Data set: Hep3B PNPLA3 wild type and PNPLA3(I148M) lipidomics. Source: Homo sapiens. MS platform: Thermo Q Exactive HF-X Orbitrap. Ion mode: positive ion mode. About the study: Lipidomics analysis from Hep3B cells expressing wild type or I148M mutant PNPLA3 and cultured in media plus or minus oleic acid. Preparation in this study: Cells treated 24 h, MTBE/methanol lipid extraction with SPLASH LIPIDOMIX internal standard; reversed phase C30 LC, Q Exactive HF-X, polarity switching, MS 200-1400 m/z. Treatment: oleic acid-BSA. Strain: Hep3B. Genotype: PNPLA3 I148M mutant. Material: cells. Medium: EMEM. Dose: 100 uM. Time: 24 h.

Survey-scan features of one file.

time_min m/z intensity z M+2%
20.96 1742.5393 2.4e6 1 -
20.96 687.6309 2.4e6 - -
20.96 759.6721 1.9e6 - -
20.96 1589.4171 1.4e6 1 -
20.96 726.6907 9.1e5 - -
20.97 683.6082 4.5e6 - -
20.97 716.6331 4.4e6 1 -
20.97 657.5928 3.6e6 1 -
20.97 872.2795 3.2e6 - -
20.97 865.9029 2.7e6 - -
20.97 1563.4033 2.1e6 1 70
20.97 1031.8825 1.5e6 - -
20.97 1718.5305 1.2e6 - -
20.99 885.7311 5.1e6 1 35
20.99 563.5029 3.9e6 1 -
20.99 746.6589 2.9e6 - -
20.99 857.4174 2.9e6 - -
20.99 663.4534 2.5e6 1 -
20.99 858.4073 2.0e6 - -
20.99 873.2985 1.9e6 - -
20.99 666.6582 1.8e6 - -
20.99 700.6067 1.5e6 - -
20.99 704.6301 1.5e6 - -
20.99 1027.9105 1.0e6 - -
21.00 1011.8338 6.4e6 1 28
21.00 1685.5524 5.6e6 1 -
21.00 579.5343 3.4e6 1 -
21.00 874.7857 2.8e6 - -
21.00 1062.9037 2.8e6 1 -
21.00 848.7705 2.7e6 - -
21.00 707.6011 1.7e6 - -
21.00 384.3257 1.3e6 - -
21.00 708.6039 1.3e6 - -
21.00 679.5674 1.2e6 - -
21.00 216.1963 1.1e6 - -
21.02 843.7411 7.7e6 1 -
21.02 894.8109 4.2e6 1 -
21.02 859.7152 2.5e6 1 -
21.02 724.6049 1.6e6 - -
21.02 630.6182 1.6e6 - -
21.02 537.4878 1.5e6 - -
21.02 725.6872 1.4e6 - -
21.02 556.4415 1.1e6 - -
21.02 760.6730 1.0e6 - -
21.02 993.8643 8.8e5 - -
21.04 1036.8907 4.8e6 1 -
21.04 933.7882 3.9e6 - -
21.04 419.3151 1.6e6 - -
21.04 1752.6038 1.1e6 - -
21.04 628.4992 1.1e6 - -
21.04 1970.7149 9.9e5 - -
21.04 989.9051 9.4e5 - -
21.04 1919.6879 8.1e5 - -
21.05 1001.7926 3.8e6 1 -
21.05 760.5830 1.7e6 - -
21.05 1051.9151 1.4e6 - -
21.05 1021.8935 1.0e6 - -
21.05 1028.9186 8.2e5 - -
21.05 352.2457 7.5e5 - -
21.07 1893.6786 4.2e6 1 86
21.07 699.6031 3.4e6 - -
21.07 994.8781 3.4e6 1 48
21.07 729.6579 2.1e6 - -
21.07 967.8795 1.7e6 - -
21.07 658.5095 1.4e6 - -
21.07 496.4206 1.1e6 - -
21.08 951.7771 7.9e6 1 -
21.08 1867.6648 5.5e6 1 -
21.09 972.8927 6.8e6 1 -
21.09 971.8790 5.2e6 - -
21.11 204.9588 8.1e6 - -
21.11 931.7633 6.9e6 - -
21.11 204.8473 5.6e6 - -
21.11 205.0703 4.9e6 - -
21.11 204.9649 3.9e6 - -
21.11 232.7073 3.9e6 - -
21.11 232.7145 3.8e6 - -
21.11 931.0532 2.4e6 - -
21.11 232.9652 2.4e6 - -
21.12 939.2117 6.0e6 - -
21.12 214.4544 5.8e6 - -
21.12 923.5862 4.1e6 - -
21.12 940.2277 3.5e6 - -
21.12 232.9583 2.5e6 - -
21.12 302.7928 2.4e6 - -
21.14 922.5955 6.1e6 - -
21.14 202.0683 6.1e6 - -
21.14 201.9568 4.5e6 - -
21.14 1823.6104 3.8e6 1 -
21.14 202.1799 3.7e6 - -
21.14 914.8254 3.0e6 - -
21.14 202.0739 2.6e6 - -
21.15 912.8484 6.7e6 - -
21.15 897.9124 4.3e6 - -
21.15 913.8655 4.1e6 - -
21.15 214.4523 3.8e6 - -
21.15 226.4546 2.4e6 - -
21.17 905.9184 8.3e6 - -
21.17 896.9208 7.1e6 - -
21.17 960.8580 6.4e6 1 -
21.17 1797.5869 5.2e6 - -
21.17 226.2037 3.6e6 - -
21.17 925.7641 3.6e6 - -
21.17 887.8070 3.6e6 - -
21.17 302.7955 1.3e6 - -
21.18 226.2102 3.1e6 - -
21.20 886.4882 6.0e6 - -
21.20 871.2455 5.9e6 - -
21.20 1771.5764 3.9e6 - -
21.20 887.5032 3.5e6 - -
21.20 219.7063 2.6e6 - -
21.20 219.9509 2.4e6 - -
21.21 1528.4052 4.0e6 - -
21.21 219.7000 3.0e6 - -
21.21 1886.7437 2.9e6 - -
21.23 899.7460 4.7e6 1 -
21.23 1745.5562 4.4e6 - -
21.23 640.6033 3.3e6 - -
21.24 1501.3850 5.4e6 1 78
21.24 909.8372 4.2e6 - -
21.24 1475.3712 4.0e6 1 -
21.24 1718.5438 3.9e6 1 -
21.26 876.8017 6.2e6 1 -
21.26 902.8180 6.0e6 1 -
21.26 1753.6136 2.4e6 1 -
21.26 213.1964 1.4e6 - -
21.26 512.4155 1.4e6 - -
21.27 1315.2037 8.6e6 1 50
21.27 873.7313 5.7e6 1 -
21.27 845.5707 2.5e6 - -
21.27 747.6635 1.1e6 - -
21.27 565.5664 8.2e5 - -
21.29 1237.1558 5.0e6 1 39
21.29 994.8799 2.8e6 1 -
21.29 671.5747 2.4e6 - -
21.29 936.8074 2.3e6 - -
21.29 259.2420 1.3e6 - -
21.29 233.2264 9.7e5 - -
21.29 1911.7497 9.4e5 1 -
21.29 628.4994 9.0e5 - -
21.30 1807.6944 5.9e6 1 110
21.30 1859.7252 3.1e6 1 100
21.30 614.5875 3.1e6 1 -
21.30 243.2109 2.5e6 - -
21.30 1194.1117 2.3e6 - -
21.30 1013.8498 2.1e6 1 -
21.30 257.2262 2.0e6 - -
21.30 287.2733 1.8e6 - -
21.30 680.4806 1.6e6 1 -
21.30 391.2840 1.4e6 - -
21.30 1833.7036 1.1e6 1 106
21.30 247.2419 9.7e5 - -
21.30 273.1848 9.1e5 - -
21.30 394.3528 8.4e5 - -
21.30 1294.1423 6.2e5 - -
21.32 1289.1886 7.9e6 1 44
21.32 1341.2200 3.5e6 1 56
21.32 419.3156 2.8e6 1 -
21.32 697.5897 2.4e6 1 -
21.32 367.3358 1.5e6 - -
21.32 338.3415 1.1e6 - -
21.32 229.1951 9.7e5 - -
21.32 713.6558 8.0e5 - -
21.33 745.6563 6.3e6 - -
21.33 916.8326 3.8e6 1 -
21.33 972.8849 3.2e6 - -
21.33 383.3672 2.7e6 1 -
21.33 969.8679 2.5e6 - -
21.33 987.8338 2.4e6 1 -
21.33 1000.8915 2.2e6 1 21
21.33 1367.2352 1.8e6 1 60
21.33 965.7948 1.7e6 1 -
21.33 744.6653 1.1e6 - -
21.33 1020.8989 7.2e5 - -
21.33 679.6348 7.0e5 - -
21.33 285.2423 6.6e5 - -
21.33 977.7937 6.3e5 - -
21.35 949.8189 5.9e6 1 23
21.35 645.5816 2.1e6 1 -
21.35 961.8186 2.0e6 1 -
21.35 954.8483 1.8e6 1 -
21.35 383.3307 1.2e6 - -
21.35 1303.2049 1.1e6 1 -
21.35 1038.9105 1.0e6 1 -
21.35 888.8374 9.3e5 - -
21.35 1003.8093 8.6e5 1 -
21.35 226.9514 6.2e5 - -
21.36 890.8171 4.3e6 1 -
21.36 760.5835 1.4e6 1 -
21.36 617.5503 1.2e6 - -
21.36 760.6742 1.1e6 - -
21.36 1394.2544 1.1e6 - -
21.36 934.8656 1.1e6 - -
21.36 1846.6833 9.2e5 - -
21.36 1858.6827 6.5e5 - -
21.38 723.6020 5.9e6 - -
21.38 974.8739 5.4e6 1 27
21.38 862.8222 4.5e6 1 -
21.38 939.7780 4.0e6 1 32
21.38 1820.6681 2.1e6 1 43
